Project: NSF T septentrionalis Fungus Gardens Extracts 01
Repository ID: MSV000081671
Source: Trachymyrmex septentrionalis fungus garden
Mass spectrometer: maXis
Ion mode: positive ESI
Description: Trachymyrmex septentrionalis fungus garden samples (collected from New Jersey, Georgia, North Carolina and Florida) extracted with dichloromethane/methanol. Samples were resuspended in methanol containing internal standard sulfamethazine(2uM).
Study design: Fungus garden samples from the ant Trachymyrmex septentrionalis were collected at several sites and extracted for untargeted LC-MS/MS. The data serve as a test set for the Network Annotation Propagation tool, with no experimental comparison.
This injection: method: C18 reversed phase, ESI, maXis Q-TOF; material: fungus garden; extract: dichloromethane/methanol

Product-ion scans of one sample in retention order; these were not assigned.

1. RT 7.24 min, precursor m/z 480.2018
|| m/z || INTENSITY [%] ||
|| 210.0546 || 31 ||
|| 228.0666 || 11 ||
|| 230.0616 || 9 ||
|| 283.2483 || 7 ||
|| 326.2743 || 8 ||
|| 327.2634 || 7 ||
|| 339.1576 || 7 ||
|| 354.2108 || 7 ||
|| 357.1726 || 16 ||
|| 358.1703 || 8 ||
|| 375.1798 || 12 ||
|| 382.2025 || 41 ||
|| 404.1850 || 100 ||
|| 404.3371 || 7 ||
|| 405.1940 || 22 ||
|| 406.1825 || 9 ||
|| 422.2654 || 7 ||
|| 480.2015 || 26 ||

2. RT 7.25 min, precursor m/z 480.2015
|| m/z || INTENSITY [%] ||
|| 183.0621 || 15 ||
|| 184.0425 || 14 ||
|| 198.0569 || 18 ||
|| 210.0590 || 15 ||
|| 226.0659 || 18 ||
|| 228.0690 || 33 ||
|| 277.0662 || 18 ||
|| 308.1295 || 13 ||
|| 353.2432 || 13 ||
|| 379.1691 || 14 ||
|| 382.2016 || 22 ||
|| 387.1023 || 14 ||
|| 404.1807 || 100 ||
|| 405.1918 || 37 ||
|| 406.1816 || 36 ||
|| 410.2468 || 14 ||
|| 413.3169 || 18 ||
|| 480.2048 || 41 ||

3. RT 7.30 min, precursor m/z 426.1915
|| m/z || INTENSITY [%] ||
|| 194.0607 || 12 ||
|| 200.0233 || 16 ||
|| 219.0031 || 48 ||
|| 220.0020 || 19 ||
|| 234.0132 || 58 ||
|| 235.0131 || 12 ||
|| 246.9956 || 22 ||
|| 254.1714 || 10 ||
|| 262.0099 || 84 ||
|| 263.0135 || 15 ||
|| 272.0594 || 23 ||
|| 299.0632 || 9 ||
|| 301.0853 || 27 ||
|| 316.0903 || 39 ||
|| 329.0808 || 26 ||
|| 344.0897 || 100 ||
|| 346.0925 || 9 ||
|| 355.2426 || 10 ||

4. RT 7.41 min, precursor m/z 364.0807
|| m/z || INTENSITY [%] ||
|| 167.9953 || 32 ||
|| 182.0745 || 17 ||
|| 186.8246 || 12 ||
|| 190.1568 || 10 ||
|| 203.1429 || 12 ||
|| 216.1064 || 11 ||
|| 236.2025 || 39 ||
|| 237.1989 || 10 ||
|| 260.0182 || 100 ||
|| 261.0224 || 16 ||
|| 283.2585 || 14 ||
|| 284.2854 || 10 ||
|| 286.0359 || 74 ||
|| 287.0367 || 17 ||
|| 330.0691 || 11 ||
|| 331.2208 || 9 ||
|| 341.1237 || 10 ||
|| 364.0771 || 46 ||

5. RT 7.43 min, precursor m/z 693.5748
|| m/z || INTENSITY [%] ||
|| 188.1040 || 16 ||
|| 217.1936 || 17 ||
|| 239.2338 || 21 ||
|| 292.8866 || 17 ||
|| 375.3027 || 22 ||
|| 376.2448 || 21 ||
|| 393.3065 || 36 ||
|| 394.2928 || 17 ||
|| 399.3247 || 30 ||
|| 411.3196 || 87 ||
|| 417.3319 || 23 ||
|| 430.3293 || 22 ||
|| 549.4869 || 100 ||
|| 550.4826 || 73 ||
|| 551.5025 || 28 ||
|| 675.5704 || 18 ||
|| 676.5843 || 22 ||
|| 693.5740 || 37 ||

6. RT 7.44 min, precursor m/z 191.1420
|| m/z || INTENSITY [%] ||
|| 175.1108 || 30 ||
|| 176.1128 || 6 ||
|| 177.1231 || 5 ||
|| 191.1412 || 100 ||

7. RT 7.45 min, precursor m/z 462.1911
|| m/z || INTENSITY [%] ||
|| 207.1702 || 16 ||
|| 217.1682 || 13 ||
|| 235.1647 || 18 ||
|| 237.0701 || 21 ||
|| 247.1920 || 14 ||
|| 251.0080 || 16 ||
|| 253.1495 || 12 ||
|| 281.0430 || 14 ||
|| 339.0820 || 26 ||
|| 365.2354 || 17 ||
|| 378.1676 || 13 ||
|| 378.2416 || 13 ||
|| 405.1983 || 13 ||
|| 418.2041 || 80 ||
|| 419.2089 || 37 ||
|| 447.3248 || 13 ||
|| 459.2613 || 21 ||
|| 462.1956 || 100 ||

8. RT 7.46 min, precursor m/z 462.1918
|| m/z || INTENSITY [%] ||
|| 181.1257 || 10 ||
|| 193.1209 || 12 ||
|| 207.2078 || 15 ||
|| 212.9922 || 15 ||
|| 226.1541 || 10 ||
|| 290.1442 || 12 ||
|| 291.1570 || 9 ||
|| 305.0947 || 13 ||
|| 308.0003 || 13 ||
|| 309.2809 || 11 ||
|| 344.2251 || 11 ||
|| 387.2596 || 15 ||
|| 403.3429 || 10 ||
|| 411.1687 || 9 ||
|| 418.2032 || 30 ||
|| 419.2053 || 14 ||
|| 427.2042 || 11 ||
|| 462.1895 || 100 ||

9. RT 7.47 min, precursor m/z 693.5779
|| m/z || INTENSITY [%] ||
|| 283.2649 || 44 ||
|| 284.2644 || 24 ||
|| 309.2813 || 47 ||
|| 313.2745 || 18 ||
|| 342.3181 || 15 ||
|| 345.1442 || 16 ||
|| 349.1418 || 15 ||
|| 364.3310 || 14 ||
|| 365.3199 || 14 ||
|| 375.3009 || 19 ||
|| 393.3048 || 39 ||
|| 411.3181 || 100 ||
|| 429.3302 || 41 ||
|| 549.4876 || 90 ||
|| 550.4910 || 80 ||
|| 551.4964 || 15 ||
|| 690.5447 || 19 ||
|| 693.5698 || 55 ||

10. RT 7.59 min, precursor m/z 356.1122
|| m/z || INTENSITY [%] ||
|| 167.9944 || 17 ||
|| 177.0784 || 18 ||
|| 187.1080 || 10 ||
|| 195.0210 || 11 ||
|| 206.0060 || 9 ||
|| 254.2283 || 11 ||
|| 255.1416 || 15 ||
|| 267.0644 || 17 ||
|| 274.1744 || 11 ||
|| 287.1514 || 10 ||
|| 287.2299 || 12 ||
|| 299.0281 || 15 ||
|| 300.0490 || 27 ||
|| 308.1207 || 18 ||
|| 312.0654 || 11 ||
|| 313.0647 || 12 ||
|| 323.1250 || 9 ||
|| 356.1117 || 100 ||

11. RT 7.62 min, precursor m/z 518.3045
|| m/z || INTENSITY [%] ||
|| 188.1423 || 86 ||
|| 189.1436 || 14 ||
|| 216.1388 || 8 ||
|| 256.1384 || 11 ||
|| 285.1833 || 10 ||
|| 287.1438 || 31 ||
|| 300.1478 || 10 ||
|| 310.1794 || 62 ||
|| 312.1735 || 8 ||
|| 332.1633 || 9 ||
|| 336.1930 || 30 ||
|| 347.1464 || 9 ||
|| 414.2419 || 100 ||
|| 415.2502 || 45 ||
|| 416.2428 || 10 ||
|| 442.1429 || 9 ||
|| 499.3893 || 9 ||
|| 509.9258 || 9 ||

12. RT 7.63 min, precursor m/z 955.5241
|| m/z || INTENSITY [%] ||
|| 187.0971 || 1 ||
|| 325.2755 || 1 ||
|| 410.9201 || 1 ||
|| 437.1609 || 2 ||
|| 445.2445 || 2 ||
|| 579.8143 || 2 ||
|| 622.1993 || 2 ||
|| 679.2540 || 1 ||
|| 681.5268 || 2 ||
|| 720.5214 || 2 ||
|| 732.4125 || 2 ||
|| 734.0993 || 2 ||
|| 810.9968 || 1 ||
|| 880.2372 || 2 ||
|| 903.5144 || 1 ||
|| 904.6116 || 2 ||
|| 953.4462 || 1 ||
|| 955.5204 || 100 ||

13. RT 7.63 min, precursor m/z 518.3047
|| m/z || INTENSITY [%] ||
|| 188.1432 || 43 ||
|| 189.1428 || 9 ||
|| 205.1233 || 13 ||
|| 231.1758 || 14 ||
|| 251.0435 || 10 ||
|| 259.0175 || 11 ||
|| 264.1519 || 15 ||
|| 288.1514 || 13 ||
|| 310.1762 || 27 ||
|| 311.1847 || 13 ||
|| 315.1768 || 11 ||
|| 337.1305 || 12 ||
|| 391.2046 || 14 ||
|| 392.2136 || 18 ||
|| 414.2439 || 100 ||
|| 415.2402 || 25 ||
|| 416.2476 || 14 ||
|| 499.3755 || 10 ||

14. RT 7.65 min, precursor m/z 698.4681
|| m/z || INTENSITY [%] ||
|| 231.1670 || 24 ||
|| 256.1295 || 20 ||
|| 274.1432 || 25 ||
|| 294.2386 || 100 ||
|| 312.2569 || 25 ||
|| 353.2789 || 35 ||
|| 363.2655 || 74 ||
|| 364.2635 || 23 ||
|| 381.2722 || 41 ||
|| 399.3188 || 20 ||
|| 417.3244 || 22 ||
|| 432.2912 || 52 ||
|| 433.2855 || 26 ||
|| 450.2951 || 93 ||
|| 468.3099 || 43 ||
|| 539.3835 || 22 ||
|| 549.3621 || 32 ||
|| 695.5937 || 47 ||

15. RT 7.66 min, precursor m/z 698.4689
|| m/z || INTENSITY [%] ||
|| 190.1169 || 15 ||
|| 222.0817 || 14 ||
|| 231.1684 || 23 ||
|| 256.1310 || 62 ||
|| 294.2442 || 100 ||
|| 295.2468 || 34 ||
|| 312.2581 || 45 ||
|| 353.2827 || 31 ||
|| 363.2686 || 26 ||
|| 364.2714 || 21 ||
|| 381.2791 || 46 ||
|| 417.3326 || 32 ||
|| 432.2812 || 45 ||
|| 450.2976 || 80 ||
|| 451.2992 || 40 ||
|| 468.3076 || 59 ||
|| 485.3344 || 22 ||
|| 695.5951 || 23 ||

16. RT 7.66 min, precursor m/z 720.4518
|| m/z || INTENSITY [%] ||
|| 189.0901 || 6 ||
|| 347.2006 || 5 ||
|| 373.2317 || 5 ||
|| 393.2257 || 5 ||
|| 420.2955 || 6 ||
|| 451.2925 || 8 ||
|| 500.2147 || 5 ||
|| 558.9762 || 5 ||
|| 575.5066 || 11 ||
|| 576.5055 || 24 ||
|| 577.5311 || 15 ||
|| 607.3626 || 7 ||
|| 608.3655 || 8 ||
|| 660.3633 || 8 ||
|| 660.4120 || 6 ||
|| 702.4435 || 6 ||
|| 714.8899 || 5 ||
|| 720.4481 || 100 ||

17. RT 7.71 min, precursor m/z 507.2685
|| m/z || INTENSITY [%] ||
|| 207.0982 || 3 ||
|| 226.1475 || 4 ||
|| 249.1121 || 15 ||
|| 250.1193 || 5 ||
|| 251.1284 || 3 ||
|| 258.9957 || 4 ||
|| 281.1689 || 3 ||
|| 306.1767 || 3 ||
|| 336.2900 || 3 ||
|| 359.1862 || 5 ||
|| 377.2106 || 4 ||
|| 425.9950 || 6 ||
|| 426.9841 || 8 ||
|| 427.9663 || 3 ||
|| 432.4710 || 3 ||
|| 454.9448 || 3 ||
|| 471.0366 || 3 ||
|| 507.2727 || 100 ||

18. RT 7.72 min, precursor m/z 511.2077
|| m/z || INTENSITY [%] ||
|| 197.1193 || 4 ||
|| 198.0893 || 5 ||
|| 230.0766 || 6 ||
|| 241.1268 || 5 ||
|| 311.2602 || 6 ||
|| 321.9738 || 5 ||
|| 324.1090 || 5 ||
|| 370.1900 || 4 ||
|| 391.1493 || 21 ||
|| 427.3430 || 4 ||
|| 429.3464 || 4 ||
|| 436.4962 || 4 ||
|| 447.2892 || 5 ||
|| 473.9519 || 4 ||
|| 493.4129 || 4 ||
|| 508.2818 || 12 ||
|| 509.2928 || 5 ||
|| 511.2104 || 100 ||

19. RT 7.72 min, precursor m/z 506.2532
|| m/z || INTENSITY [%] ||
|| 195.1146 || 90 ||
|| 243.0271 || 73 ||
|| 243.0898 || 96 ||
|| 249.1057 || 66 ||
|| 250.1124 || 58 ||
|| 253.9650 || 58 ||
|| 254.0796 || 66 ||
|| 295.2036 || 66 ||
|| 337.1555 || 88 ||
|| 355.2114 || 46 ||
|| 360.1834 || 60 ||
|| 367.2282 || 67 ||
|| 382.1919 || 54 ||
|| 405.2415 || 52 ||
|| 406.2072 || 46 ||
|| 425.9856 || 100 ||
|| 442.7126 || 59 ||
|| 447.3398 || 72 ||

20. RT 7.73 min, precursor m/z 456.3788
|| m/z || INTENSITY [%] ||
|| 183.0632 || 37 ||
|| 201.1550 || 47 ||
|| 207.1176 || 38 ||
|| 225.1184 || 51 ||
|| 227.1765 || 50 ||
|| 237.0258 || 53 ||
|| 263.0541 || 60 ||
|| 273.2580 || 56 ||
|| 284.1567 || 47 ||
|| 298.3061 || 73 ||
|| 303.1341 || 40 ||
|| 353.2185 || 43 ||
|| 354.3381 || 100 ||
|| 383.2126 || 39 ||
|| 387.2637 || 55 ||
|| 396.2116 || 57 ||
|| 397.2856 || 37 ||
|| 433.0945 || 45 ||

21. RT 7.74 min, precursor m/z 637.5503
|| m/z || INTENSITY [%] ||
|| 229.1781 || 73 ||
|| 237.2174 || 22 ||
|| 257.2642 || 16 ||
|| 331.7067 || 15 ||
|| 333.2858 || 29 ||
|| 349.2808 || 20 ||
|| 351.3070 || 26 ||
|| 352.2916 || 31 ||
|| 359.3039 || 16 ||
|| 365.3062 || 22 ||
|| 369.3198 || 17 ||
|| 383.3281 || 43 ||
|| 385.3122 || 20 ||
|| 411.1978 || 100 ||
|| 412.1989 || 22 ||
|| 432.2278 || 15 ||
|| 565.3387 || 15 ||
|| 634.3521 || 20 ||

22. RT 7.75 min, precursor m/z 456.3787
|| m/z || INTENSITY [%] ||
|| 181.1354 || 49 ||
|| 227.1871 || 35 ||
|| 230.1048 || 60 ||
|| 258.2298 || 32 ||
|| 263.1800 || 30 ||
|| 280.0863 || 34 ||
|| 288.0204 || 37 ||
|| 297.2734 || 30 ||
|| 298.3289 || 71 ||
|| 322.2061 || 32 ||
|| 341.1805 || 40 ||
|| 354.3344 || 100 ||
|| 360.1821 || 32 ||
|| 416.1846 || 35 ||
|| 421.3666 || 31 ||
|| 426.7498 || 45 ||
|| 454.3835 || 32 ||
|| 454.4250 || 51 ||

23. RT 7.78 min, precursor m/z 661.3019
|| m/z || INTENSITY [%] ||
|| 181.0225 || 2 ||
|| 257.2409 || 2 ||
|| 277.1113 || 2 ||
|| 293.1469 || 1 ||
|| 383.3300 || 2 ||
|| 398.2078 || 2 ||
|| 455.1377 || 6 ||
|| 458.7056 || 1 ||
|| 497.2662 || 2 ||
|| 523.4731 || 9 ||
|| 560.6591 || 3 ||
|| 604.2158 || 2 ||
|| 605.2454 || 12 ||
|| 606.2453 || 3 ||
|| 609.2506 || 2 ||
|| 641.3281 || 2 ||
|| 658.3796 || 3 ||
|| 661.3002 || 100 ||

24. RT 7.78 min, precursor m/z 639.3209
|| m/z || INTENSITY [%] ||
|| 311.2961 || 16 ||
|| 323.2672 || 12 ||
|| 331.1273 || 9 ||
|| 333.2952 || 10 ||
|| 341.2747 || 10 ||
|| 351.2925 || 16 ||
|| 353.1867 || 11 ||
|| 369.1809 || 44 ||
|| 369.3110 || 34 ||
|| 370.1837 || 10 ||
|| 383.3291 || 24 ||
|| 386.2943 || 10 ||
|| 403.3119 || 10 ||
|| 583.2605 || 29 ||
|| 611.3225 || 37 ||
|| 612.3202 || 11 ||
|| 637.5435 || 14 ||
|| 639.3181 || 100 ||

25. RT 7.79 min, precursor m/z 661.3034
|| m/z || INTENSITY [%] ||
|| 251.0482 || 12 ||
|| 261.0523 || 10 ||
|| 304.2698 || 9 ||
|| 307.2707 || 7 ||
|| 320.2621 || 7 ||
|| 344.2200 || 8 ||
|| 371.2771 || 8 ||
|| 377.2205 || 7 ||
|| 379.2510 || 7 ||
|| 411.3568 || 8 ||
|| 453.9009 || 14 ||
|| 455.1709 || 15 ||
|| 523.4733 || 50 ||
|| 524.4762 || 12 ||
|| 551.3092 || 7 ||
|| 600.3536 || 9 ||
|| 605.2545 || 16 ||
|| 661.3024 || 100 ||

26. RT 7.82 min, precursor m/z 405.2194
|| m/z || INTENSITY [%] ||
|| 190.0765 || 3 ||
|| 192.9494 || 4 ||
|| 194.1058 || 5 ||
|| 215.0897 || 3 ||
|| 222.0985 || 8 ||
|| 231.1362 || 5 ||
|| 234.1176 || 8 ||
|| 240.0475 || 4 ||
|| 249.1275 || 100 ||
|| 250.1307 || 9 ||
|| 277.2369 || 3 ||
|| 302.0572 || 3 ||
|| 313.1516 || 4 ||
|| 327.1729 || 75 ||
|| 328.1757 || 20 ||
|| 329.1738 || 7 ||
|| 359.2944 || 5 ||
|| 386.3715 || 4 ||

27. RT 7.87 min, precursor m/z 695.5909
|| m/z || INTENSITY [%] ||
|| 311.2943 || 40 ||
|| 362.3399 || 27 ||
|| 375.2957 || 22 ||
|| 376.3033 || 25 ||
|| 377.2124 || 17 ||
|| 394.2978 || 21 ||
|| 397.3411 || 37 ||
|| 399.3226 || 39 ||
|| 411.3228 || 100 ||
|| 412.3171 || 34 ||
|| 417.3267 || 38 ||
|| 429.3300 || 32 ||
|| 430.3337 || 19 ||
|| 552.4930 || 20 ||
|| 637.4047 || 20 ||
|| 678.6276 || 20 ||
|| 693.5776 || 19 ||
|| 695.5876 || 63 ||

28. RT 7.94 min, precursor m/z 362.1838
|| m/z || INTENSITY [%] ||
|| 195.0989 || 7 ||
|| 207.0848 || 15 ||
|| 216.0865 || 9 ||
|| 232.0755 || 8 ||
|| 234.1193 || 11 ||
|| 248.1161 || 22 ||
|| 250.1098 || 10 ||
|| 257.1193 || 13 ||
|| 283.2623 || 10 ||
|| 285.1011 || 58 ||
|| 298.1637 || 21 ||
|| 303.1102 || 34 ||
|| 312.1395 || 14 ||
|| 331.0728 || 19 ||
|| 340.3179 || 22 ||
|| 360.2046 || 13 ||
|| 360.3607 || 15 ||
|| 362.1856 || 100 ||

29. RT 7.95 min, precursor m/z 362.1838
|| m/z || INTENSITY [%] ||
|| 185.0080 || 27 ||
|| 207.0796 || 21 ||
|| 208.0740 || 14 ||
|| 216.0815 || 24 ||
|| 217.1207 || 13 ||
|| 222.2245 || 17 ||
|| 248.1178 || 13 ||
|| 249.1184 || 14 ||
|| 257.1211 || 27 ||
|| 280.1433 || 21 ||
|| 285.1021 || 32 ||
|| 286.1120 || 16 ||
|| 302.1691 || 18 ||
|| 302.1948 || 13 ||
|| 303.1151 || 43 ||
|| 354.2274 || 13 ||
|| 360.3562 || 17 ||
|| 362.1801 || 100 ||

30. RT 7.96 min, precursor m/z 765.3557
|| m/z || INTENSITY [%] ||
|| 707.3969 || 100 ||
|| 708.3973 || 46 ||
|| 709.4055 || 16 ||

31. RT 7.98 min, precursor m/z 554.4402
|| m/z || INTENSITY [%] ||
|| 222.0803 || 3 ||
|| 224.0701 || 4 ||
|| 282.2824 || 3 ||
|| 283.2616 || 30 ||
|| 284.2661 || 6 ||
|| 300.2899 || 4 ||
|| 340.3220 || 100 ||
|| 341.3222 || 18 ||
|| 342.3349 || 4 ||
|| 366.3422 || 4 ||
|| 447.2917 || 6 ||
|| 481.2827 || 3 ||
|| 537.3989 || 4 ||
|| 554.4459 || 7 ||

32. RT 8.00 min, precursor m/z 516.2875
|| m/z || INTENSITY [%] ||
|| 329.1356 || 8 ||
|| 330.1450 || 15 ||
|| 331.1575 || 6 ||
|| 356.1665 || 4 ||
|| 434.2105 || 100 ||
|| 435.2127 || 24 ||
|| 436.2127 || 6 ||
|| 516.2878 || 38 ||

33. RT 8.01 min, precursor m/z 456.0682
|| m/z || INTENSITY [%] ||
|| 179.9928 || 27 ||
|| 181.0000 || 7 ||
|| 182.0089 || 8 ||
|| 191.9926 || 13 ||
|| 207.0033 || 98 ||
|| 208.0089 || 15 ||
|| 209.0029 || 4 ||
|| 230.0056 || 3 ||
|| 239.0762 || 4 ||
|| 255.0947 || 37 ||
|| 256.1024 || 10 ||
|| 257.1128 || 6 ||
|| 272.0558 || 31 ||
|| 273.0588 || 6 ||
|| 289.0814 || 100 ||
|| 290.0850 || 23 ||
|| 291.0801 || 3 ||
|| 312.9925 || 7 ||

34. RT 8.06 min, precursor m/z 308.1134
|| m/z || INTENSITY [%] ||
|| 167.9953 || 90 ||
|| 168.0360 || 8 ||
|| 168.9944 || 28 ||
|| 175.1526 || 20 ||
|| 179.0882 || 12 ||
|| 203.0788 || 23 ||
|| 203.1863 || 14 ||
|| 205.1055 || 27 ||
|| 222.0723 || 13 ||
|| 226.0693 || 16 ||
|| 231.1005 || 14 ||
|| 246.1544 || 14 ||
|| 250.1630 || 10 ||
|| 259.2408 || 26 ||
|| 268.2949 || 9 ||
|| 308.1140 || 100 ||

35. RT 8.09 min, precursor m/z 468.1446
|| m/z || INTENSITY [%] ||
|| 183.0779 || 4 ||
|| 209.0944 || 4 ||
|| 223.1106 || 6 ||
|| 253.1931 || 6 ||
|| 260.0199 || 13 ||
|| 286.0330 || 5 ||
|| 287.1417 || 14 ||
|| 311.2941 || 29 ||
|| 312.0506 || 6 ||
|| 312.3003 || 6 ||
|| 328.3210 || 6 ||
|| 364.0814 || 100 ||
|| 365.0854 || 19 ||
|| 366.0809 || 10 ||
|| 368.3517 || 62 ||
|| 369.3577 || 14 ||
|| 390.0965 || 12 ||
|| 468.1443 || 67 ||

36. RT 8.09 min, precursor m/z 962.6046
|| m/z || INTENSITY [%] ||
|| 193.1202 || 11 ||
|| 211.1331 || 29 ||
|| 229.1429 || 59 ||
|| 311.2213 || 11 ||
|| 315.2119 || 9 ||
|| 329.2349 || 35 ||
|| 339.1761 || 9 ||
|| 351.2957 || 13 ||
|| 357.1888 || 9 ||
|| 389.2257 || 9 ||
|| 439.2637 || 19 ||
|| 457.2786 || 100 ||
|| 458.2784 || 25 ||
|| 471.2995 || 11 ||
|| 489.2430 || 10 ||
|| 667.3981 || 11 ||
|| 725.5362 || 10 ||
|| 765.3935 || 8 ||

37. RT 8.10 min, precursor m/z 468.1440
|| m/z || INTENSITY [%] ||
|| 260.0163 || 4 ||
|| 286.0349 || 5 ||
|| 287.1411 || 20 ||
|| 300.1487 || 4 ||
|| 311.2935 || 32 ||
|| 312.0505 || 8 ||
|| 312.2972 || 10 ||
|| 313.0514 || 3 ||
|| 328.3167 || 4 ||
|| 364.0822 || 100 ||
|| 365.0859 || 23 ||
|| 366.0815 || 6 ||
|| 368.3526 || 57 ||
|| 369.3546 || 23 ||
|| 370.3607 || 3 ||
|| 390.0978 || 9 ||
|| 391.0980 || 6 ||
|| 468.1427 || 66 ||

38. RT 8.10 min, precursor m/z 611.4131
|| m/z || INTENSITY [%] ||
|| 239.1447 || 1 ||
|| 245.0219 || 1 ||
|| 281.2079 || 1 ||
|| 283.2594 || 11 ||
|| 284.2606 || 1 ||
|| 303.0287 || 1 ||
|| 307.2529 || 1 ||
|| 308.2640 || 1 ||
|| 309.2657 || 1 ||
|| 311.2895 || 1 ||
|| 337.2889 || 1 ||
|| 351.3058 || 2 ||
|| 368.3445 || 1 ||
|| 449.2595 || 1 ||
|| 456.3261 || 1 ||
|| 485.0501 || 1 ||
|| 528.3998 || 1 ||
|| 611.4118 || 100 ||

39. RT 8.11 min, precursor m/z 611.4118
|| m/z || INTENSITY [%] ||
|| 177.1215 || 2 ||
|| 189.0661 || 1 ||
|| 259.2376 || 2 ||
|| 274.1198 || 2 ||
|| 283.2624 || 21 ||
|| 284.2669 || 2 ||
|| 299.0539 || 1 ||
|| 307.2559 || 2 ||
|| 309.2689 || 3 ||
|| 351.3136 || 1 ||
|| 355.2849 || 1 ||
|| 449.4023 || 1 ||
|| 507.2729 || 1 ||
|| 513.3726 || 1 ||
|| 560.3535 || 1 ||
|| 569.4030 || 2 ||
|| 609.3494 || 2 ||
|| 611.4129 || 100 ||

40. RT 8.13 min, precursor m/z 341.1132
|| m/z || INTENSITY [%] ||
|| 175.1339 || 5 ||
|| 226.0548 || 32 ||
|| 227.0580 || 8 ||
|| 259.0363 || 100 ||
|| 260.0376 || 6 ||
|| 261.0321 || 14 ||

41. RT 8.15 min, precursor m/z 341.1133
|| m/z || INTENSITY [%] ||
|| 226.0543 || 12 ||
|| 259.0345 || 100 ||
|| 260.0392 || 13 ||
|| 261.0313 || 13 ||

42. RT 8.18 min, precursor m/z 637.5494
|| m/z || INTENSITY [%] ||
|| 209.1893 || 20 ||
|| 237.2163 || 20 ||
|| 305.2540 || 17 ||
|| 306.2944 || 15 ||
|| 323.2639 || 26 ||
|| 335.3017 || 22 ||
|| 347.3055 || 23 ||
|| 351.2980 || 49 ||
|| 352.2883 || 54 ||
|| 365.3262 || 23 ||
|| 369.3085 || 83 ||
|| 370.3143 || 25 ||
|| 383.3273 || 100 ||
|| 384.3307 || 44 ||
|| 387.3234 || 35 ||
|| 401.3375 || 31 ||
|| 402.3309 || 24 ||
|| 637.5498 || 31 ||

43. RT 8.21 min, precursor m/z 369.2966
|| m/z || INTENSITY [%] ||
|| 217.1174 || 9 ||
|| 219.1427 || 11 ||
|| 283.2634 || 15 ||
|| 334.1979 || 12 ||
|| 340.3183 || 9 ||
|| 349.2159 || 5 ||
|| 367.2239 || 14 ||
|| 367.3636 || 14 ||
|| 369.2968 || 100 ||

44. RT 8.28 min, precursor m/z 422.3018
|| m/z || INTENSITY [%] ||
|| 202.1174 || 16 ||
|| 213.1588 || 9 ||
|| 217.1480 || 11 ||
|| 223.1083 || 10 ||
|| 238.1659 || 9 ||
|| 249.1332 || 25 ||
|| 250.1318 || 26 ||
|| 251.1407 || 13 ||
|| 272.1414 || 25 ||
|| 282.2773 || 25 ||
|| 299.1539 || 16 ||
|| 305.0988 || 12 ||
|| 327.1728 || 100 ||
|| 328.1833 || 27 ||
|| 341.3260 || 15 ||
|| 364.0549 || 12 ||
|| 404.2968 || 58 ||
|| 422.3034 || 91 ||

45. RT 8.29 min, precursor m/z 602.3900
|| m/z || INTENSITY [%] ||
|| 186.0842 || 9 ||
|| 192.1866 || 10 ||
|| 195.1404 || 9 ||
|| 211.1322 || 33 ||
|| 239.1417 || 16 ||
|| 281.1589 || 14 ||
|| 309.2817 || 12 ||
|| 339.1847 || 23 ||
|| 365.0806 || 9 ||
|| 380.2469 || 9 ||
|| 413.2154 || 88 ||
|| 414.2191 || 9 ||
|| 431.2311 || 12 ||
|| 453.2711 || 12 ||
|| 499.1902 || 9 ||
|| 585.3619 || 100 ||
|| 586.3627 || 43 ||
|| 587.3736 || 10 ||

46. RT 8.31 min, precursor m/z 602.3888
|| m/z || INTENSITY [%] ||
|| 207.0601 || 10 ||
|| 223.1172 || 10 ||
|| 225.0934 || 15 ||
|| 239.1477 || 41 ||
|| 239.2158 || 10 ||
|| 241.0765 || 9 ||
|| 279.1063 || 9 ||
|| 339.1783 || 9 ||
|| 364.0847 || 14 ||
|| 364.7566 || 9 ||
|| 406.1975 || 11 ||
|| 413.2177 || 100 ||
|| 414.2216 || 16 ||
|| 431.2347 || 10 ||
|| 484.7784 || 8 ||
|| 524.9999 || 10 ||
|| 585.3579 || 90 ||
|| 586.3552 || 24 ||

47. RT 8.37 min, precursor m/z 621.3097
|| m/z || INTENSITY [%] ||
|| 221.1224 || 1 ||
|| 237.2244 || 3 ||
|| 253.1337 || 2 ||
|| 305.2901 || 3 ||
|| 309.2144 || 1 ||
|| 333.2862 || 4 ||
|| 351.2972 || 12 ||
|| 352.2821 || 7 ||
|| 356.1623 || 1 ||
|| 369.3144 || 3 ||
|| 372.0748 || 1 ||
|| 387.3153 || 3 ||
|| 433.1548 || 12 ||
|| 434.1537 || 2 ||
|| 490.4523 || 1 ||
|| 565.2461 || 15 ||
|| 566.2463 || 5 ||
|| 621.3093 || 100 ||

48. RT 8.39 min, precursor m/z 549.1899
|| m/z || INTENSITY [%] ||
|| 167.9934 || 47 ||
|| 169.0075 || 11 ||
|| 184.0406 || 56 ||
|| 210.0573 || 14 ||
|| 228.0677 || 100 ||
|| 236.0864 || 12 ||
|| 313.2191 || 17 ||
|| 357.1530 || 10 ||
|| 377.0393 || 61 ||
|| 377.1552 || 12 ||
|| 378.0423 || 15 ||
|| 381.2239 || 11 ||
|| 387.3024 || 15 ||
|| 395.0562 || 88 ||
|| 396.0599 || 22 ||
|| 476.2446 || 10 ||
|| 546.4769 || 14 ||
|| 547.4431 || 26 ||

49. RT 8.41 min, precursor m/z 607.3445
|| m/z || INTENSITY [%] ||
|| 171.1240 || 2 ||
|| 185.0906 || 2 ||
|| 196.0891 || 2 ||
|| 245.2256 || 2 ||
|| 251.1673 || 2 ||
|| 283.2617 || 25 ||
|| 291.1409 || 2 ||
|| 297.2703 || 2 ||
|| 298.2703 || 2 ||
|| 325.1535 || 2 ||
|| 379.1683 || 5 ||
|| 413.2123 || 2 ||
|| 431.2315 || 2 ||
|| 505.3259 || 2 ||
|| 551.3193 || 2 ||
|| 586.4677 || 2 ||
|| 605.3909 || 2 ||
|| 607.3442 || 100 ||

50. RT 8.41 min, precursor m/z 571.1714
|| m/z || INTENSITY [%] ||
|| 171.1149 || 9 ||
|| 218.1483 || 8 ||
|| 234.1539 || 9 ||
|| 241.0893 || 9 ||
|| 262.1407 || 9 ||
|| 271.1348 || 11 ||
|| 280.1475 || 9 ||
|| 285.2751 || 7 ||
|| 364.0772 || 7 ||
|| 373.3055 || 7 ||
|| 394.3587 || 9 ||
|| 399.0229 || 33 ||
|| 404.1892 || 38 ||
|| 406.1941 || 12 ||
|| 567.3776 || 9 ||
|| 568.4629 || 14 ||
|| 569.3992 || 11 ||
|| 571.1697 || 100 ||

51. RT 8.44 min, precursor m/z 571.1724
|| m/z || INTENSITY [%] ||
|| 307.1328 || 3 ||
|| 313.2078 || 6 ||
|| 314.2028 || 5 ||
|| 317.2525 || 5 ||
|| 331.2146 || 19 ||
|| 331.3014 || 5 ||
|| 332.2100 || 3 ||
|| 369.3518 || 5 ||
|| 377.0427 || 11 ||
|| 399.0267 || 26 ||
|| 400.0331 || 6 ||
|| 404.1855 || 28 ||
|| 405.1922 || 7 ||
|| 406.1845 || 4 ||
|| 551.5199 || 6 ||
|| 569.3793 || 4 ||
|| 569.5328 || 58 ||
|| 571.1705 || 100 ||

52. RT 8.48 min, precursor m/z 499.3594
|| m/z || INTENSITY [%] ||
|| 190.1290 || 1 ||
|| 201.1597 || 1 ||
|| 221.1469 || 1 ||
|| 236.1290 || 1 ||
|| 247.2013 || 3 ||
|| 251.1589 || 1 ||
|| 299.6814 || 1 ||
|| 306.2459 || 1 ||
|| 327.1702 || 1 ||
|| 335.2172 || 4 ||
|| 337.1999 || 1 ||
|| 340.2444 || 1 ||
|| 343.1991 || 1 ||
|| 415.2192 || 1 ||
|| 441.2444 || 1 ||
|| 457.2910 || 1 ||
|| 467.3201 || 1 ||
|| 499.3583 || 100 ||

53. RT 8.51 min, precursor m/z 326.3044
|| m/z || INTENSITY [%] ||
|| 195.1258 || 7 ||
|| 207.1063 || 8 ||
|| 228.0441 || 8 ||
|| 280.1599 || 12 ||
|| 308.3117 || 11 ||
|| 309.2231 || 8 ||
|| 310.3380 || 9 ||
|| 326.3016 || 100 ||

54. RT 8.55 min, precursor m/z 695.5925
|| m/z || INTENSITY [%] ||
|| 226.2312 || 15 ||
|| 309.2770 || 46 ||
|| 314.2734 || 14 ||
|| 326.3080 || 16 ||
|| 362.3354 || 26 ||
|| 375.2926 || 14 ||
|| 381.3076 || 14 ||
|| 399.3196 || 63 ||
|| 400.3312 || 15 ||
|| 417.3287 || 48 ||
|| 425.3700 || 32 ||
|| 549.4852 || 31 ||
|| 550.4900 || 25 ||
|| 551.4913 || 100 ||
|| 552.4998 || 33 ||
|| 692.3188 || 27 ||
|| 693.4062 || 52 ||
|| 695.5923 || 83 ||

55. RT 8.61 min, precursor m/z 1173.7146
|| m/z || INTENSITY [%] ||
|| 211.1312 || 52 ||
|| 229.1412 || 45 ||
|| 329.2365 || 14 ||
|| 339.1776 || 34 ||
|| 357.1954 || 14 ||
|| 389.2164 || 12 ||
|| 421.2606 || 15 ||
|| 439.2720 || 44 ||
|| 440.2665 || 12 ||
|| 457.2808 || 100 ||
|| 557.3663 || 15 ||
|| 567.3071 || 15 ||
|| 585.3189 || 11 ||
|| 667.3974 || 16 ||
|| 681.5792 || 14 ||
|| 682.5788 || 14 ||
|| 685.4108 || 32 ||
|| 914.5663 || 13 ||

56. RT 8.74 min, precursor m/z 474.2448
|| m/z || INTENSITY [%] ||
|| 173.1308 || 6 ||
|| 174.1360 || 3 ||
|| 191.1412 || 48 ||
|| 192.1468 || 10 ||
|| 195.1099 || 3 ||
|| 215.1649 || 3 ||
|| 225.0665 || 3 ||
|| 225.1257 || 5 ||
|| 239.1403 || 3 ||
|| 284.1088 || 4 ||
|| 309.2231 || 3 ||
|| 324.1451 || 5 ||
|| 418.1809 || 100 ||
|| 419.1871 || 24 ||
|| 420.1864 || 6 ||
|| 472.3936 || 4 ||
|| 474.2438 || 88 ||

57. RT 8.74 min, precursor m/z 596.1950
|| m/z || INTENSITY [%] ||
|| 175.1099 || 8 ||
|| 191.1426 || 45 ||
|| 192.1445 || 5 ||
|| 221.0986 || 7 ||
|| 226.0034 || 4 ||
|| 285.0592 || 4 ||
|| 297.2758 || 8 ||
|| 309.2158 || 5 ||
|| 311.2959 || 7 ||
|| 323.2011 || 5 ||
|| 338.2232 || 5 ||
|| 383.2202 || 10 ||
|| 390.0223 || 5 ||
|| 446.0891 || 44 ||
|| 447.0891 || 7 ||
|| 540.1380 || 28 ||
|| 541.1309 || 7 ||
|| 596.1937 || 100 ||

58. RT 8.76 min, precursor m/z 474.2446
|| m/z || INTENSITY [%] ||
|| 173.1335 || 6 ||
|| 175.1362 || 7 ||
|| 176.1098 || 6 ||
|| 191.1410 || 91 ||
|| 192.1448 || 17 ||
|| 207.0998 || 5 ||
|| 208.1741 || 6 ||
|| 228.0481 || 9 ||
|| 240.0970 || 5 ||
|| 247.0192 || 8 ||
|| 324.1416 || 6 ||
|| 363.2511 || 6 ||
|| 403.1886 || 6 ||
|| 418.1829 || 100 ||
|| 419.1902 || 20 ||
|| 420.1863 || 6 ||
|| 471.2720 || 6 ||
|| 474.2445 || 52 ||

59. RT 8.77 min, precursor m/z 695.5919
|| m/z || INTENSITY [%] ||
|| 300.2626 || 11 ||
|| 336.2882 || 10 ||
|| 385.3036 || 14 ||
|| 399.3218 || 16 ||
|| 411.3237 || 18 ||
|| 417.3267 || 31 ||
|| 418.3373 || 11 ||
|| 429.3268 || 11 ||
|| 549.4979 || 15 ||
|| 550.4876 || 22 ||
|| 551.4926 || 100 ||
|| 552.4984 || 24 ||
|| 581.8163 || 10 ||
|| 680.5162 || 12 ||
|| 692.3367 || 17 ||
|| 692.4250 || 11 ||
|| 693.4274 || 12 ||
|| 695.5927 || 54 ||

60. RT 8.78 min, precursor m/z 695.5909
|| m/z || INTENSITY [%] ||
|| 226.2233 || 21 ||
|| 309.2805 || 19 ||
|| 353.3104 || 21 ||
|| 354.3080 || 19 ||
|| 362.3569 || 15 ||
|| 381.3263 || 18 ||
|| 395.3434 || 15 ||
|| 399.3139 || 52 ||
|| 400.3269 || 22 ||
|| 411.3187 || 19 ||
|| 417.3356 || 48 ||
|| 509.2882 || 16 ||
|| 550.4977 || 56 ||
|| 551.4947 || 100 ||
|| 552.5079 || 23 ||
|| 553.5170 || 15 ||
|| 693.4124 || 26 ||
|| 695.5906 || 85 ||

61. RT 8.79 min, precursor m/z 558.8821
|| m/z || INTENSITY [%] ||
|| 216.1336 || 11 ||
|| 221.1381 || 8 ||
|| 225.0688 || 8 ||
|| 233.1370 || 10 ||
|| 253.9763 || 8 ||
|| 255.2139 || 11 ||
|| 278.1760 || 7 ||
|| 311.2918 || 100 ||
|| 312.2950 || 20 ||
|| 325.1971 || 7 ||
|| 333.1437 || 7 ||
|| 336.2290 || 7 ||
|| 357.0801 || 7 ||
|| 392.3251 || 7 ||
|| 419.2218 || 9 ||
|| 422.2440 || 10 ||
|| 555.3936 || 8 ||
|| 556.5034 || 14 ||

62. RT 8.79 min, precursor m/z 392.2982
|| m/z || INTENSITY [%] ||
|| 184.1251 || 5 ||
|| 195.1204 || 100 ||
|| 196.1245 || 12 ||
|| 209.1377 || 6 ||
|| 211.1127 || 19 ||
|| 237.1604 || 9 ||
|| 240.2262 || 8 ||
|| 258.0757 || 5 ||
|| 265.2017 || 8 ||
|| 275.1851 || 8 ||
|| 276.1805 || 5 ||
|| 287.2763 || 4 ||
|| 293.1902 || 29 ||
|| 295.2397 || 5 ||
|| 307.9977 || 7 ||
|| 310.2302 || 6 ||
|| 349.1866 || 7 ||
|| 392.3032 || 10 ||

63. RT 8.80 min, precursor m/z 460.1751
|| m/z || INTENSITY [%] ||
|| 209.1336 || 19 ||
|| 215.1362 || 3 ||
|| 222.1014 || 17 ||
|| 237.1264 || 100 ||
|| 238.1335 || 11 ||
|| 279.1738 || 6 ||
|| 293.1893 || 17 ||
|| 294.1959 || 9 ||
|| 356.1125 || 44 ||
|| 357.1170 || 9 ||
|| 460.1719 || 7 ||

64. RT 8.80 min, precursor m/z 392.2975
|| m/z || INTENSITY [%] ||
|| 177.0730 || 7 ||
|| 183.0878 || 9 ||
|| 183.1168 || 12 ||
|| 195.1189 || 100 ||
|| 196.1204 || 26 ||
|| 197.1126 || 9 ||
|| 209.1312 || 11 ||
|| 211.1142 || 9 ||
|| 212.1112 || 8 ||
|| 245.1973 || 8 ||
|| 247.1530 || 8 ||
|| 249.1682 || 19 ||
|| 275.1887 || 30 ||
|| 276.1908 || 8 ||
|| 293.1907 || 21 ||
|| 293.2237 || 7 ||
|| 335.1972 || 10 ||
|| 369.3510 || 8 ||

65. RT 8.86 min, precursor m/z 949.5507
|| m/z || INTENSITY [%] ||
|| 273.9702 || 3 ||
|| 311.2959 || 7 ||
|| 365.1314 || 4 ||
|| 372.2586 || 4 ||
|| 427.1606 || 3 ||
|| 451.2262 || 4 ||
|| 513.2144 || 4 ||
|| 549.4713 || 5 ||
|| 558.1393 || 3 ||
|| 563.5157 || 5 ||
|| 604.5247 || 4 ||
|| 788.7471 || 5 ||
|| 824.0398 || 4 ||
|| 850.5410 || 4 ||
|| 881.5627 || 4 ||
|| 893.6912 || 3 ||
|| 901.1068 || 3 ||
|| 949.5495 || 100 ||

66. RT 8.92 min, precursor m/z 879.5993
|| m/z || INTENSITY [%] ||
|| 177.1004 || 9 ||
|| 241.0814 || 8 ||
|| 311.2895 || 12 ||
|| 312.2949 || 8 ||
|| 327.0144 || 7 ||
|| 451.3282 || 9 ||
|| 482.3197 || 7 ||
|| 493.1528 || 7 ||
|| 503.3255 || 8 ||
|| 538.3096 || 9 ||
|| 575.5027 || 7 ||
|| 616.3879 || 7 ||
|| 700.4058 || 7 ||
|| 849.7463 || 7 ||
|| 858.6317 || 7 ||
|| 877.7178 || 7 ||
|| 877.7739 || 12 ||
|| 879.6008 || 100 ||

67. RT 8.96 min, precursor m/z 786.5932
|| m/z || INTENSITY [%] ||
|| 184.0742 || 41 ||
|| 185.0798 || 4 ||
|| 223.1405 || 4 ||
|| 309.2794 || 5 ||
|| 311.2955 || 100 ||
|| 312.2982 || 24 ||
|| 339.0965 || 5 ||
|| 344.9959 || 5 ||
|| 351.1788 || 5 ||
|| 426.2932 || 4 ||
|| 438.1270 || 4 ||
|| 504.3368 || 4 ||
|| 549.4728 || 6 ||
|| 550.4879 || 5 ||
|| 620.3684 || 4 ||
|| 725.5526 || 12 ||
|| 726.5389 || 10 ||
|| 726.5660 || 10 ||

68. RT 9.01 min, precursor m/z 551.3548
|| m/z || INTENSITY [%] ||
|| 185.0788 || 49 ||
|| 189.1244 || 19 ||
|| 191.1423 || 22 ||
|| 208.0753 || 18 ||
|| 223.1385 || 20 ||
|| 294.1343 || 18 ||
|| 311.1228 || 19 ||
|| 327.1140 || 18 ||
|| 379.2139 || 58 ||
|| 437.2068 || 31 ||
|| 439.2232 || 52 ||
|| 440.2387 || 23 ||
|| 454.9632 || 18 ||
|| 491.3483 || 30 ||
|| 492.3322 || 43 ||
|| 493.3293 || 18 ||
|| 533.3318 || 30 ||
|| 551.3502 || 100 ||

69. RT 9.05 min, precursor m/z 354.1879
|| m/z || INTENSITY [%] ||
|| 199.9650 || 2 ||
|| 208.1119 || 2 ||
|| 210.1267 || 2 ||
|| 228.0460 || 45 ||
|| 229.0499 || 9 ||
|| 230.0439 || 2 ||
|| 231.1266 || 1 ||
|| 243.0957 || 2 ||
|| 253.2507 || 2 ||
|| 268.0782 || 10 ||
|| 270.0767 || 2 ||
|| 282.1092 || 2 ||
|| 283.1158 || 2 ||
|| 284.0982 || 1 ||
|| 298.1376 || 2 ||
|| 308.1932 || 1 ||
|| 329.1067 || 2 ||
|| 354.1881 || 100 ||

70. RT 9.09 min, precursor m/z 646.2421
|| m/z || INTENSITY [%] ||
|| 195.1011 || 4 ||
|| 225.1090 || 7 ||
|| 266.0388 || 3 ||
|| 310.2075 || 3 ||
|| 310.2928 || 3 ||
|| 312.3243 || 19 ||
|| 338.3377 || 9 ||
|| 345.9967 || 3 ||
|| 351.2914 || 4 ||
|| 405.2008 || 4 ||
|| 438.1736 || 100 ||
|| 439.1770 || 20 ||
|| 440.1752 || 9 ||
|| 494.2499 || 3 ||
|| 612.4385 || 3 ||
|| 646.2433 || 35 ||

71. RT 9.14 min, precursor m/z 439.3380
|| m/z || INTENSITY [%] ||
|| 177.1586 || 3 ||
|| 189.0930 || 5 ||
|| 191.0034 || 4 ||
|| 203.1070 || 5 ||
|| 227.1378 || 4 ||
|| 235.1442 || 6 ||
|| 256.2699 || 11 ||
|| 257.1476 || 4 ||
|| 316.2204 || 6 ||
|| 338.3451 || 4 ||
|| 339.1345 || 5 ||
|| 340.1064 || 3 ||
|| 340.3429 || 4 ||
|| 400.2780 || 3 ||
|| 405.3721 || 3 ||
|| 437.3309 || 5 ||
|| 437.4784 || 5 ||
|| 439.3361 || 100 ||

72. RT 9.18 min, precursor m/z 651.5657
|| m/z || INTENSITY [%] ||
|| 223.0957 || 8 ||
|| 237.2184 || 12 ||
|| 254.2490 || 9 ||
|| 312.3231 || 17 ||
|| 333.2862 || 34 ||
|| 351.2981 || 100 ||
|| 352.2846 || 58 ||
|| 353.2899 || 18 ||
|| 369.3107 || 93 ||
|| 370.3083 || 16 ||
|| 371.3217 || 12 ||
|| 377.3159 || 13 ||
|| 378.3039 || 12 ||
|| 387.3198 || 30 ||
|| 388.3261 || 9 ||
|| 397.3443 || 17 ||
|| 398.3446 || 11 ||
|| 651.5717 || 26 ||

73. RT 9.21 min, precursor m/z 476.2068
|| m/z || INTENSITY [%] ||
|| 167.9974 || 14 ||
|| 168.0132 || 14 ||
|| 183.0724 || 21 ||
|| 197.0928 || 16 ||
|| 239.1430 || 55 ||
|| 243.1742 || 13 ||
|| 251.0519 || 14 ||
|| 255.1599 || 23 ||
|| 260.0186 || 15 ||
|| 306.0947 || 15 ||
|| 309.2133 || 21 ||
|| 316.0829 || 35 ||
|| 364.0828 || 35 ||
|| 364.3719 || 28 ||
|| 420.1439 || 46 ||
|| 434.3341 || 14 ||
|| 460.4419 || 18 ||
|| 476.2061 || 100 ||

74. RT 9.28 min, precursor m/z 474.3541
|| m/z || INTENSITY [%] ||
|| 180.1363 || 3 ||
|| 186.0398 || 4 ||
|| 197.0778 || 4 ||
|| 235.1056 || 4 ||
|| 246.0747 || 3 ||
|| 250.1053 || 4 ||
|| 278.1816 || 3 ||
|| 296.1990 || 4 ||
|| 339.2356 || 3 ||
|| 362.2274 || 60 ||
|| 363.2308 || 8 ||
|| 463.2575 || 3 ||
|| 471.3770 || 3 ||
|| 471.4570 || 4 ||
|| 472.3315 || 4 ||
|| 472.3991 || 4 ||
|| 472.4940 || 7 ||
|| 474.3502 || 100 ||
